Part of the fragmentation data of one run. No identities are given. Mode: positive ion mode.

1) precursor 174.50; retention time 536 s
m/z,Abund
70.0632,43
84.0798,25
91.0542,32
117.0640,37
121.0296,36
135.0461,50
149.0234,62
157.0934,28
160.1017,25
162.1138,100
163.0414,32
165.0686,35
170.0975,34
171.1429,24

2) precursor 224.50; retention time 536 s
m/z,Abund
91.0525,19
93.0686,21
147.0791,14
148.0885,13
149.0244,58
159.0664,20
165.0551,37
175.0772,15
179.0721,97
193.0866,100
194.0892,17
205.1592,54
219.1708,17
221.0842,20

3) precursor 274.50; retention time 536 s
m/z,Abund
85.0277,5
121.0295,5
131.0670,3
133.0893,5
149.0236,100
150.0269,12
161.0974,3
179.0692,7
193.0879,11
201.0486,3
205.0873,8
239.0908,16
264.9367,5
272.1891,9

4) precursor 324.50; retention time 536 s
m/z,Abund
89.0603,86
133.0857,100
177.1101,56
239.1510,27
248.9589,30
264.9367,47
265.1655,31
283.1066,29
301.1392,28
302.1379,27
305.1519,47
313.1565,31
317.1186,26
318.1938,63

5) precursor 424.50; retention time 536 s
m/z,Abund
89.0588,59
120.0814,33
133.0855,81
177.1093,59
206.0483,65
221.1303,100
249.1267,44
392.1637,41
399.2609,49
404.2332,59
412.7456,44
414.2057,42
415.2625,48
421.2552,48

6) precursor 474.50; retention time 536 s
m/z,Abund
133.0853,67
221.0832,46
248.9601,52
264.9336,69
341.0192,100
429.0874,72
443.2804,67
445.1187,86
446.1221,50
452.1639,68
453.2123,51
457.2664,43
459.2820,57
465.2603,51

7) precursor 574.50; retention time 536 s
m/z,Abund
89.0600,23
133.0858,38
542.2841,22
542.7838,22
545.3185,31
547.3314,47
553.8330,33
560.3286,23
562.3445,29
563.4185,23
564.3582,100
565.3603,30
566.3565,23
569.3171,41

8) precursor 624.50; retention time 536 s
m/z,Abund
133.0844,16
355.0711,35
356.0711,17
591.3576,28
604.3625,28
608.3906,100
609.3959,31
610.1853,43
611.1879,38
611.3071,15
612.1854,24
613.1879,14
617.4747,18
619.4900,28

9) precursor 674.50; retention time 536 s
m/z,Abund
120.0794,72
133.0845,47
177.1110,33
253.1172,69
610.7458,28
611.2467,46
635.3887,39
652.4104,100
653.4135,46
657.3657,33
663.2666,94
663.7698,73
664.2689,32
669.3094,38

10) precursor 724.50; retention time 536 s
m/z,Abund
89.0610,3
133.0862,8
177.1120,6
701.2231,2
701.3956,17
702.3995,6
703.4030,3
713.3370,12
714.3356,5
717.3651,100
718.3706,34
719.3742,23
720.3824,7
721.3848,2

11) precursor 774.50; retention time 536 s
m/z,Abund
752.4736,1
757.3659,15
758.3693,6
758.9767,1
759.3691,3
761.3950,100
761.7929,1
762.3997,41
763.4037,25
764.4165,7
765.4188,3
766.4680,1
769.9753,2
770.2348,1

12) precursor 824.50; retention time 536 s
m/z,Abund
264.9331,4
800.9955,4
801.3859,100
802.3918,38
803.3845,22
804.3882,6
804.4894,4
807.4736,8
808.4872,7
814.4773,4
819.1676,5
819.4199,7
819.6711,4
821.5020,6

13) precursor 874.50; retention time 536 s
m/z,Abund
675.2216,9
692.2492,18
850.5165,9
852.5131,9
853.2815,10
853.5223,16
853.7729,10
857.3267,100
858.3293,48
859.3308,28
863.5295,9
868.4814,24
868.7734,10
872.5225,13

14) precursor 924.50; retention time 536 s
m/z,Abund
264.9329,54
900.5485,38
905.5538,100
906.0693,40
907.5195,48
908.8052,59
909.4755,41
911.5270,40
912.5410,40
913.5553,40
914.5405,40
915.2497,44
915.5590,52
919.5693,46

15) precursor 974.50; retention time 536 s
m/z,Abund
264.9335,6
761.3939,5
789.2686,4
806.2990,6
947.2581,5
951.4711,7
951.9229,4
952.2567,7
959.5742,4
960.5696,4
964.4409,9
965.4921,9
971.3799,100
972.3777,63

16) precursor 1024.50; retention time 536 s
m/z,Abund
989.2755,34
1001.5653,33
1004.5766,34
1009.3276,100
1010.3296,56
1014.5002,66
1015.0087,82
1015.3906,51
1015.5177,52
1016.0005,35
1016.3876,40
1018.6070,81
1019.6098,42
1020.9626,44

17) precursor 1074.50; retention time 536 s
m/z,Abund
1053.0090,65
1053.2654,75
1053.5117,72
1053.7592,45
1054.0044,33
1062.6211,54
1063.0206,45
1063.2684,100
1063.5184,88
1063.6337,39
1063.7719,97
1064.0200,51
1064.2858,43
1071.4281,34

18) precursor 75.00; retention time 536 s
m/z,Abund
53.0024,8
53.0397,6
55.0549,5
58.0318,7
58.0674,7
59.0508,100
60.0460,13
60.0603,6
61.0384,18
65.0385,5
67.0573,5
67.9895,4
69.0441,11
70.0649,7

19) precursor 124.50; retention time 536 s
m/z,Abund
55.0532,12
58.0651,74
59.0493,37
59.0733,17
65.0387,19
70.0642,17
72.0812,13
73.0635,18
77.0387,15
79.0526,13
84.0783,13
118.0869,100
119.0907,12
121.0302,16

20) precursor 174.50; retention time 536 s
m/z,Abund
55.0544,46
77.0385,33
93.0678,33
103.0388,34
105.0697,38
119.0507,34
135.0451,86
149.0231,94
157.0949,42
160.1009,66
162.1157,100
163.0410,67
170.0997,50
172.1090,37

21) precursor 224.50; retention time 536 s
m/z,Abund
91.0557,18
119.0511,17
120.0821,17
129.0704,16
149.0240,58
159.0688,17
165.0562,41
179.0708,75
188.0773,21
193.0874,100
194.0917,16
205.1591,50
220.1815,19
222.1056,17

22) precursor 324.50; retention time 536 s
m/z,Abund
59.0593,35
89.0594,87
120.0809,38
133.0864,100
177.1116,67
199.1254,38
248.9629,29
264.9342,49
283.1104,30
301.1445,75
309.1931,34
317.1151,62
318.1978,60
318.7020,47

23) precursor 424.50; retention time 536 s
m/z,Abund
89.0586,74
133.0850,100
177.1107,55
221.1290,58
232.9855,29
249.1214,38
295.1054,35
404.2305,69
404.7358,32
409.1857,38
412.7456,90
413.2455,55
415.2519,37
421.2451,75

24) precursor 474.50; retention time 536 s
m/z,Abund
133.0839,75
147.0646,46
248.9590,66
264.9313,74
295.1018,50
341.0191,93
429.0872,73
443.2787,77
445.1174,100
452.1534,70
453.2040,49
457.2617,68
459.2796,52
465.2582,48

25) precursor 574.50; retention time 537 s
m/z,Abund
89.0594,28
133.0839,61
177.1110,31
264.9340,26
543.2998,30
547.3319,47
553.8349,42
560.3403,28
562.3491,39
563.4233,33
564.3578,100
565.2836,26
565.3649,43
569.3050,53

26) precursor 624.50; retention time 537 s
m/z,Abund
133.0852,20
355.0690,41
587.3217,17
591.3591,35
604.3506,36
608.3835,100
609.3865,28
610.1857,61
611.1861,36
611.3070,20
612.1719,21
613.3486,24
617.4624,29
619.4892,54

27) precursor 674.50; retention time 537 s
m/z,Abund
120.0795,97
133.0850,47
177.1109,29
253.1175,100
610.7443,38
611.2455,47
635.3846,34
652.4107,99
653.4138,40
657.3625,32
663.2680,97
663.7700,79
664.2697,40
669.3108,36

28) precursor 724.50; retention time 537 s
m/z,Abund
89.0611,3
133.0871,8
177.1132,5
701.3932,18
702.3995,8
703.4141,3
713.3375,14
714.3376,5
715.3475,2
717.3684,100
718.3746,37
719.3793,24
720.3846,8
721.3965,3

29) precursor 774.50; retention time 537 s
m/z,Abund
752.4617,2
752.8073,1
757.3622,14
758.3644,6
758.9501,2
759.3627,2
761.3916,100
762.3964,37
763.4015,24
764.4094,7
765.4044,2
765.9711,1
769.9758,2
770.2260,2

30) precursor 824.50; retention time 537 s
m/z,Abund
264.9334,4
801.2372,4
801.3891,100
802.3909,35
803.3891,20
804.3806,5
807.4618,15
808.4770,8
819.1655,4
819.4167,7
821.5047,7
821.7575,5
822.0085,4
822.5022,4

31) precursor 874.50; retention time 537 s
m/z,Abund
692.2471,19
693.2541,9
850.5191,10
853.2727,16
853.5246,20
853.7734,12
857.3286,100
858.3331,52
858.5151,9
859.3351,18
863.2050,9
863.5358,16
868.5059,14
872.5344,11

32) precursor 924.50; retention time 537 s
m/z,Abund
264.9333,80
901.2575,73
904.5469,55
905.2696,54
908.8042,100
909.1478,64
909.4756,55
909.5677,54
909.8986,59
910.2184,89
914.8959,53
915.2256,64
915.5707,59
917.2813,65

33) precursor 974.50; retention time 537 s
m/z,Abund
264.9355,6
789.2664,7
806.3039,8
951.9185,6
952.2514,6
952.5883,8
953.5444,6
956.5782,5
957.5678,8
964.4576,8
965.4571,6
970.5660,5
971.3766,100
972.3753,66

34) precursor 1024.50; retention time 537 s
m/z,Abund
989.6027,28
994.6133,27
1001.5861,30
1009.3176,100
1010.3248,47
1011.3224,37
1011.6242,28
1014.5084,52
1015.0010,63
1015.4957,37
1016.3657,38
1018.5961,63
1019.6085,34
1020.6173,37

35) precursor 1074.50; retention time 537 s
m/z,Abund
1052.7725,31
1053.0146,50
1053.2679,79
1053.5179,73
1062.6315,61
1063.0216,48
1063.2716,93
1063.5286,100
1063.6487,37
1063.7708,96
1064.0282,76
1064.2755,32
1067.5820,58
1068.5732,51

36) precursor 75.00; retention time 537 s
m/z,Abund
50.0170,2
51.0214,3
53.0003,6
53.0372,7
55.0564,5
58.0314,1
58.0654,7
59.0515,100
60.0507,13
60.0818,5
61.0416,24
65.0395,7
69.0424,17

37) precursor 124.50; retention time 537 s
m/z,Abund
58.0655,67
59.0488,31
59.0725,15
65.0381,15
70.0639,14
72.0801,11
73.0642,11
77.0394,11
84.0809,9
91.0560,9
118.0867,100
119.0872,10
121.0334,15
122.0993,9

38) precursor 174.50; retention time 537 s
m/z,Abund
70.0673,59
77.0395,59
84.0811,36
91.0554,76
105.0725,39
107.0526,46
117.0657,38
135.0443,80
149.0251,91
157.0983,58
162.0552,70
162.1136,100
163.1158,60
170.0977,48

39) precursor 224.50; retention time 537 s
m/z,Abund
129.0717,21
149.0233,98
159.0690,28
159.0926,35
165.0561,36
179.0715,90
188.0725,40
193.0865,100
194.0921,30
201.1032,20
203.0565,18
205.1604,56
217.1121,22
220.1826,37

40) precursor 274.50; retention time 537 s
m/z,Abund
57.0697,3
85.0290,4
121.0297,5
133.0863,3
149.0234,100
150.0263,8
179.0710,5
193.0866,6
205.0881,5
239.0910,19
245.1138,3
258.1168,4
264.9363,3
272.1869,6

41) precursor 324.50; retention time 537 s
m/z,Abund
59.0610,31
89.0612,55
120.0807,25
133.0856,100
177.1159,26
197.9308,24
199.1696,24
264.9370,39
283.1075,26
301.1376,54
303.1163,32
318.1992,50
319.1425,30
321.1273,27

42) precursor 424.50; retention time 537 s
m/z,Abund
89.0586,51
133.0856,71
177.1105,27
221.1299,31
399.2590,17
404.2364,87
404.7388,37
409.1806,20
410.2405,18
412.7472,100
413.2491,54
414.2166,26
415.2578,16
421.2551,54

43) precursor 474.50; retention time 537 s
m/z,Abund
89.0611,50
133.0860,63
221.0862,38
264.9358,60
341.0203,100
429.0926,57
443.2869,97
445.1212,63
446.1169,37
452.1626,75
453.2091,72
457.2700,37
459.2782,40
465.2723,45

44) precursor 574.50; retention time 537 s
m/z,Abund
133.0866,41
177.1128,35
542.2850,29
543.3026,29
545.3267,27
547.3301,37
553.8277,42
562.3472,35
563.4162,33
564.3574,100
565.3525,54
567.3546,36
569.3088,50
570.3250,28

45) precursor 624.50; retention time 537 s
m/z,Abund
133.0852,21
355.0671,50
356.0682,21
591.3622,26
604.3581,39
608.3809,100
609.3875,36
610.1808,70
611.1768,31
612.1799,33
613.3470,34
617.4629,34
619.4795,61
620.4898,28

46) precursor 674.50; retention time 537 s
m/z,Abund
120.0798,58
133.0851,42
177.1115,26
253.1181,63
610.7494,27
611.2504,42
635.3827,32
652.4135,100
653.4142,36
657.3668,33
663.2700,89
663.7695,72
664.2695,31
669.3099,34

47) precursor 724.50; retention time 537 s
m/z,Abund
89.0590,3
133.0850,7
177.1116,5
701.3923,16
702.3983,7
703.4041,2
713.3345,14
714.3384,5
715.3244,4
717.3657,100
718.3715,35
719.3748,22
720.3835,8
721.3969,2

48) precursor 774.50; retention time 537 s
m/z,Abund
752.1395,2
752.4641,2
757.3602,18
758.3676,7
759.3657,3
761.3907,100
762.3949,43
763.4005,26
764.4085,9
765.4202,3
766.4705,2
769.4757,2
769.9734,2
770.2225,2

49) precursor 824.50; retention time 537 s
m/z,Abund
264.9336,5
797.7505,5
801.3912,93
802.3967,43
803.3943,23
804.4031,6
807.4641,24
808.4694,15
809.4769,8
819.1697,7
819.6859,5
821.5099,6
821.7681,5
824.4878,100

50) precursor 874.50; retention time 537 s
m/z,Abund
692.2490,20
853.0203,11
853.2803,13
853.5226,23
853.7894,15
854.0282,10
857.3347,100
858.3398,52
859.3322,26
862.5151,10
863.2068,12
863.5380,10
868.4887,29
869.5244,11

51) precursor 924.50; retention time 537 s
m/z,Abund
264.9337,58
905.5447,63
908.8013,46
909.1427,58
909.5242,100
910.2279,42
910.5484,46
911.5436,41
912.8365,45
914.5575,54
915.2361,59
915.5583,48
919.5682,55
920.5515,47

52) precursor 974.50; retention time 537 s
m/z,Abund
761.4016,5
789.2698,5
806.2874,9
952.2573,6
952.5686,7
952.9179,5
954.3679,5
956.5792,5
959.5654,6
960.5722,5
964.4484,9
965.4502,5
971.3745,100
972.3771,66

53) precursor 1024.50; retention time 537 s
m/z,Abund
264.9305,32
1007.5817,28
1009.3229,100
1010.3152,91
1011.3348,36
1014.4983,80
1014.9996,91
1015.3858,32
1015.5040,60
1015.9643,34
1016.3887,38
1018.5953,85
1019.6040,55
1020.6094,31

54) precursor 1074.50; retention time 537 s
m/z,Abund
1053.0100,54
1053.2657,68
1053.5135,51
1053.7656,36
1062.6230,71
1063.0105,42
1063.2700,84
1063.5242,100
1063.7654,90
1064.0079,70
1064.2706,36
1067.5753,55
1068.5741,36
1071.4368,32

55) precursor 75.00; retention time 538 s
m/z,Abund
53.0031,7
53.0380,7
55.0568,3
56.0482,4
58.0661,3
59.0509,100
60.0473,9
60.0795,3
61.0357,20
65.0408,2
69.0457,7
70.0665,5
72.0838,3

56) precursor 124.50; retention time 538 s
m/z,Abund
58.0658,78
59.0510,23
59.0734,17
65.0397,23
70.0650,15
72.0822,16
73.0652,13
77.0399,13
84.0822,15
91.0530,11
114.0678,10
118.0879,100
119.0932,9
122.0939,11

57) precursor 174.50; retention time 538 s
m/z,Abund
70.0644,54
73.0644,56
77.0380,45
84.0804,57
91.0527,71
107.0518,49
115.0547,61
135.0437,86
149.0220,77
157.0940,61
162.0535,47
162.1145,100
163.0412,83
163.1189,46

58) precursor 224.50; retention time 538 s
m/z,Abund
130.0660,13
149.0226,40
159.0672,18
159.0899,19
165.0545,32
177.1281,13
179.0698,74
188.0730,31
193.0852,100
201.1053,31
205.1581,40
219.1756,13
220.1846,16
221.0825,22

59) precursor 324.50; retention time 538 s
m/z,Abund
59.0622,33
89.0607,78
112.8984,26
120.0820,34
133.0854,100
177.1138,44
197.9288,27
199.1269,26
248.9565,28
264.9361,30
301.1402,46
312.1779,27
317.1101,42
318.1975,32

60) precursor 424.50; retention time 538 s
m/z,Abund
87.0435,16
89.0603,56
133.0873,77
155.0697,20
177.1131,34
221.1328,24
404.2358,86
404.7369,43
412.7507,100
413.2497,50
415.2478,15
416.2702,19
421.2603,47
421.7672,22

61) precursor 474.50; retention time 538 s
m/z,Abund
89.0586,39
133.0848,57
147.0644,41
221.0837,40
264.9312,39
341.0111,100
369.1213,42
429.0897,44
443.2798,75
445.1201,67
446.1186,57
457.2632,37
459.2841,40
465.2641,52

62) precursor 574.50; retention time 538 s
m/z,Abund
89.0611,30
133.0871,45
542.2800,42
542.7891,29
547.3297,50
550.8015,44
553.2747,35
553.8298,55
554.3295,33
562.3427,82
563.4271,29
564.3604,100
565.3564,55
569.3076,55

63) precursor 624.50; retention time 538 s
m/z,Abund
133.0860,24
177.1105,22
355.0714,47
587.3243,19
591.3560,28
604.3567,45
608.3862,100
609.3882,33
610.1857,74
611.1823,52
612.1770,34
617.4755,34
619.4923,71
620.4977,26

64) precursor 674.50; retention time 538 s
m/z,Abund
120.0807,71
133.0845,37
177.1117,24
253.1191,74
610.7531,52
611.2500,52
635.3858,33
652.4129,96
653.4159,36
657.3631,34
663.2729,100
663.7741,96
664.2772,40
669.3152,44

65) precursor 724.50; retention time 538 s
m/z,Abund
89.0590,3
133.0862,8
177.1122,5
701.3959,16
702.4004,7
703.4127,3
713.3387,16
714.3381,7
715.3372,4
717.3691,100
718.3735,34
719.3834,21
720.4026,8
721.3951,3

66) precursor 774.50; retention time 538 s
m/z,Abund
663.2642,2
752.4682,2
757.3653,18
758.3652,8
759.3629,3
761.3925,100
762.3961,40
763.4006,27
764.4048,9
765.4293,4
769.7250,2
769.9790,2
770.2234,2
770.4802,2

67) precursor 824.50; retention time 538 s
m/z,Abund
801.3879,94
802.3939,38
803.3956,18
804.3865,5
807.4633,26
808.4700,13
809.4720,5
819.1740,5
819.4186,6
819.6772,4
820.2027,4
821.2499,5
821.5128,6
824.4879,100

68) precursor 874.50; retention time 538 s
m/z,Abund
692.2534,20
850.5215,10
853.0258,11
853.2809,15
853.5218,24
853.7759,17
857.3355,100
858.3398,50
859.3288,20
863.5308,14
864.5128,12
868.4965,34
869.5295,12
872.5364,11

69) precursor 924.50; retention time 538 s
m/z,Abund
900.2316,60
900.5488,91
902.2894,63
902.5535,65
905.5590,93
906.5579,76
908.8043,86
909.1418,60
909.5676,68
913.5436,100
914.5521,91
914.8828,81
915.5632,70
920.5537,62

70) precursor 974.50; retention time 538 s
m/z,Abund
806.2957,6
807.2969,6
951.5822,5
952.2575,5
952.5834,6
959.5726,5
960.5828,7
964.4453,8
965.4656,7
966.4540,5
969.3047,7
969.6007,5
971.3770,100
972.3732,74

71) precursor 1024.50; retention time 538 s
m/z,Abund
989.2681,30
989.9921,30
1009.3325,100
1010.3339,71
1011.3481,37
1012.3074,32
1014.5137,81
1015.0118,84
1015.5161,40
1016.3945,33
1018.6107,68
1019.6075,32
1020.6232,49
1021.6078,32

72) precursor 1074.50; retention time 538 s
m/z,Abund
1053.0161,52
1053.2714,80
1053.5205,60
1053.7736,36
1062.6261,71
1063.0128,47
1063.2740,100
1063.5249,89
1063.6414,32
1063.7800,76
1064.0238,72
1067.5884,61
1068.5952,39
1071.4210,39

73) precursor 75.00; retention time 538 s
m/z,Abund
53.0022,6
53.0374,2
54.0008,2
56.0477,3
58.0328,5
59.0497,100
60.0459,10
60.0795,3
61.0393,10
63.9973,2
67.0504,3
69.0444,21
70.0625,4
72.0442,2

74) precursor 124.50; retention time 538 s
m/z,Abund
58.0664,66
59.0501,24
59.0724,21
65.0397,17
70.0664,11
72.0830,12
73.0655,11
74.0618,8
84.0809,8
91.0538,8
108.0784,9
109.0759,8
118.0870,100
121.0296,12

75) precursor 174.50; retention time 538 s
m/z,Abund
70.0653,29
73.0640,31
81.0679,27
84.0813,29
91.0537,35
103.0391,31
105.0678,28
135.0439,97
149.0222,85
156.0850,32
162.0558,41
162.1116,100
163.0391,30
163.1211,30

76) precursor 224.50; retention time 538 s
m/z,Abund
91.0528,24
93.0691,30
130.0660,30
146.0574,30
149.0213,68
159.0851,59
165.0530,30
179.0708,97
188.0721,37
193.0856,100
201.1012,26
205.1573,68
217.1050,23
221.0809,23

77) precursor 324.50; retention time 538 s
m/z,Abund
59.0606,36
89.0605,53
120.0816,32
133.0875,100
221.1366,32
256.0947,39
264.9381,47
265.1686,29
283.1109,34
285.1572,30
301.1404,63
303.1245,30
318.2044,33
321.1324,31

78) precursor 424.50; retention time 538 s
m/z,Abund
89.0595,59
133.0864,70
155.0700,19
177.1129,36
221.1303,28
263.1490,16
285.1628,15
404.2332,100
404.7339,56
405.2371,17
412.7480,93
413.2478,47
415.2495,21
421.2568,54

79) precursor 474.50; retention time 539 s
m/z,Abund
89.0589,44
133.0844,59
207.0317,43
221.0847,42
264.9321,43
295.1011,39
341.0169,99
369.1225,41
429.0897,88
443.2803,100
445.1171,64
452.1530,41
460.2946,36
465.2751,53

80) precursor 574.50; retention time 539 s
m/z,Abund
89.0600,33
133.0875,58
177.1133,38
542.2830,46
543.2961,36
545.3158,39
547.3339,42
553.8252,47
560.3356,43
562.3395,52
564.3610,100
565.3416,67
567.3394,33
569.3120,42

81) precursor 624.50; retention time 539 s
m/z,Abund
133.0866,36
355.0683,67
591.3566,25
604.3608,41
608.3884,100
609.3937,56
610.1817,91
611.1949,53
611.3083,25
612.1751,47
613.3372,34
617.4784,28
619.4911,73
620.4931,30

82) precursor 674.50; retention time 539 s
m/z,Abund
120.0806,80
133.0860,37
177.1118,31
253.1201,79
610.7495,43
611.2446,48
635.3831,29
652.4147,98
653.4140,45
657.3683,36
663.2698,100
663.7728,86
664.2731,45
669.3073,37

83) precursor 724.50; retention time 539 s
m/z,Abund
89.0591,3
133.0844,8
177.1119,6
221.1363,2
701.3936,18
702.3925,8
713.3347,18
714.3347,6
715.3377,3
717.3652,100
718.3685,36
719.3795,25
720.3727,9
721.3871,2

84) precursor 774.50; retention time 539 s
m/z,Abund
752.4724,2
752.8165,1
757.3660,15
758.3688,6
759.3637,4
761.3944,100
762.3990,40
763.4032,26
764.4093,7
765.4106,3
765.9739,2
766.4793,2
770.2280,2
770.4742,1

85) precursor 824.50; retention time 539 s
m/z,Abund
801.2471,5
801.3903,100
802.3914,38
803.3912,24
804.3917,8
807.2145,5
807.4659,27
808.4773,16
809.4771,8
816.4902,5
819.1711,5
819.4231,8
820.4928,5
821.4965,9

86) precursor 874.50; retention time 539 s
m/z,Abund
692.2568,23
852.5193,14
853.0239,14
853.2783,22
853.5203,27
857.3358,100
858.3358,54
859.3136,21
863.5312,15
868.4518,16
868.5225,20
869.1197,12
869.5178,18
870.5249,13

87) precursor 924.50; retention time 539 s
m/z,Abund
264.9323,79
900.5591,99
900.9032,92
901.2654,83
905.5577,88
908.5487,95
908.8010,100
910.2294,76
912.5355,93
913.5455,84
914.5571,95
915.2307,88
915.5626,85
917.5422,90

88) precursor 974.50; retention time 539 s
m/z,Abund
789.2756,8
806.2888,7
946.5754,8
947.2499,7
947.5826,6
951.9244,6
952.2548,8
952.5724,7
956.5732,6
956.9247,5
962.1656,5
964.4543,5
971.3723,100
972.3715,72

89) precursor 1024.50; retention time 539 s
m/z,Abund
264.9317,36
989.9918,44
1001.6036,42
1009.3533,83
1010.3482,42
1011.2888,53
1014.5014,100
1015.0106,76
1015.5220,61
1018.5993,73
1019.6229,57
1020.2972,47
1021.6277,36
1022.6245,33

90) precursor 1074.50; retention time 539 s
m/z,Abund
1053.0208,55
1053.2717,80
1053.5245,51
1062.6287,70
1063.0240,34
1063.2747,73
1063.5264,100
1063.6417,34
1063.7723,69
1064.0205,42
1064.2798,39
1067.5750,83
1068.5884,40
1071.4301,44

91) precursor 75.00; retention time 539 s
m/z,Abund
51.0249,4
53.0032,12
53.0407,5
55.0569,8
56.0480,3
57.0555,6
58.0669,4
59.0516,100
60.0464,9
61.0376,9
65.0385,2
69.0318,2
69.0464,13
72.0826,3

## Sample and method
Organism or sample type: Homo sapiens
Acquired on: TripleTOF 5600+
Sample: method: SWATH positive mode; clinical group: NASH without carcinoma; material: serum
Data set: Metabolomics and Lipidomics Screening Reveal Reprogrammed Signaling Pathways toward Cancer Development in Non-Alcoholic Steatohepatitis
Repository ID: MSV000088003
